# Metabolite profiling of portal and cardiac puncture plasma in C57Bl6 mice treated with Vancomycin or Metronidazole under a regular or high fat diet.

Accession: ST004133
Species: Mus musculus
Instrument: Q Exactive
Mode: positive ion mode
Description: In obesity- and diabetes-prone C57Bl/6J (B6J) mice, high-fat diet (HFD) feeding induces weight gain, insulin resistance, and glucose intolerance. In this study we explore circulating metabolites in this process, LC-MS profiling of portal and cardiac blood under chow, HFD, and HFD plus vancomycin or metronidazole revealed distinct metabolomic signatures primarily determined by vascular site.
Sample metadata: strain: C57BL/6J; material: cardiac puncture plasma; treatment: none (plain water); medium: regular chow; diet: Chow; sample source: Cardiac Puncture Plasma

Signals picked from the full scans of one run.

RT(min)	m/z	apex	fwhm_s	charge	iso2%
8.94	84.959	2.5e6	2	-	-
8.94	118.064	2.7e5	6	-	-
8.94	220.933	2.5e5	4	-	-
8.94	160.133	3.5e5	5	-	-
8.94	162.132	2.3e5	2	-	-
8.94	189.133	2.0e5	2	-	-
8.95	141.065	1.5e6	2	-	-
8.95	176.127	1.4e6	4	1	-
8.95	185.022	1.4e6	13	-	-
8.96	206.043	2.6e5	7	-	-
8.96	243.181	1.1e6	4	2	-
8.97	176.163	8.9e5	4	-	-
8.97	171.005	3.1e5	7	-	-
8.97	100.111	2.2e5	6	-	-
8.97	391.281	2.7e5	8	-	-
8.98	173.077	3.7e5	8	-	-
8.98	606.365	3.4e5	7	2	-
8.98	173.200	2.5e5	7	-	-
8.98	139.051	2.1e5	4	-	-
8.98	309.135	2.6e5	4	-	-
9.00	160.036	1.0e6	4	1	-
9.00	176.010	6.3e5	3	1	11
9.00	341.288	5.2e5	4	1	-
9.00	245.074	2.8e5	6	-	-
9.00	146.979	3.0e5	10	-	-
9.01	143.153	2.8e5	9	-	-
9.01	139.097	2.0e5	4	-	-
9.02	145.169	2.2e5	11	-	-
9.02	650.892	6.4e5	8	1	-
9.03	277.114	1.9e5	2	-	-
9.04	118.081	1.3e6	2	-	-
9.05	118.080	1.9e6	3	-	-
9.06	260.158	2.4e5	3	-	-
9.07	650.390	1.0e6	10	1	-
9.07	330.145	1.8e5	3	-	-
9.07	102.033	3.3e5	4	-	-
9.07	236.167	9.2e5	3	-	-
9.07	258.142	2.4e5	3	-	-
9.08	491.302	2.8e5	2	-	-
9.08	374.223	2.3e5	2	-	-
9.08	202.037	2.4e5	2	-	-
9.09	273.119	9.4e5	3	1	7
9.09	156.041	1.7e6	7	1	10
9.11	294.211	6.1e5	3	1	-
9.11	628.377	4.4e5	8	-	-
9.11	673.405	2.6e5	8	-	-
9.11	118.094	5.8e5	3	-	-
9.11	277.204	3.8e5	3	-	-
9.12	84.959	1.1e6	3	-	-
9.12	144.981	4.4e5	18	-	-
9.12	628.879	2.5e5	7	-	-
9.13	114.091	1.9e5	365	-	-
9.13	276.201	2.5e6	4	-	-
9.15	159.123	1.6e6	4	1	-
9.15	146.979	2.6e5	16	-	-
9.16	84.959	8.2e5	7	-	-
9.16	141.113	3.5e5	4	-	-
9.16	161.139	1.6e6	1	-	-
9.16	157.169	9.4e5	1	-	-
9.17	672.905	5.3e5	8	1	-
9.17	140.999	3.4e5	23	-	-
9.18	278.216	5.0e5	4	1	-
9.18	208.038	4.7e5	11	1	-
9.19	157.169	1.6e6	3	1	-
9.19	119.089	1.2e6	1	-	-
9.19	672.403	7.7e5	9	-	-
9.20	138.054	1.0e6	2	-	-
9.20	243.181	3.6e5	4	2	-
9.20	102.127	2.7e6	5	-	-
9.20	229.117	6.1e5	6	-	-
9.20	214.084	2.3e5	3	-	-
9.21	140.105	2.6e5	1	-	-
9.24	174.134	7.3e5	4	1	-
9.25	298.081	3.2e5	4	1	-
9.26	276.099	1.4e6	5	1	5
9.26	140.606	1.2e6	3	-	-
9.26	140.603	2.6e5	3	-	-
9.26	217.153	2.3e5	3	1	-
9.26	148.102	1.9e5	2	-	-
9.27	95.060	2.3e5	5	-	-
9.27	110.581	2.3e5	3	-	-
9.27	650.892	2.1e5	9	-	-
9.27	102.127	2.7e6	3	-	-
9.27	241.029	7.8e5	6	1	11
9.27	279.202	6.2e5	4	1	-
9.27	175.108	4.4e5	5	-	-
9.27	175.106	2.1e5	5	-	-
9.28	450.210	9.9e5	3	1	6
9.28	102.127	2.6e6	2	-	-
9.29	130.097	5.0e5	5	-	-
9.30	197.100	1.8e6	5	1	-
9.30	176.115	1.4e6	5	1	-
9.30	158.091	3.2e5	5	-	-
9.30	277.080	1.9e5	5	-	-
9.30	300.095	1.9e5	4	-	-
9.30	371.210	6.3e5	3	1	-
9.31	694.917	4.3e5	8	2	-
9.31	259.069	2.5e5	5	-	-
9.32	145.104	2.3e6	4	1	-
9.32	132.101	1.1e6	5	1	-
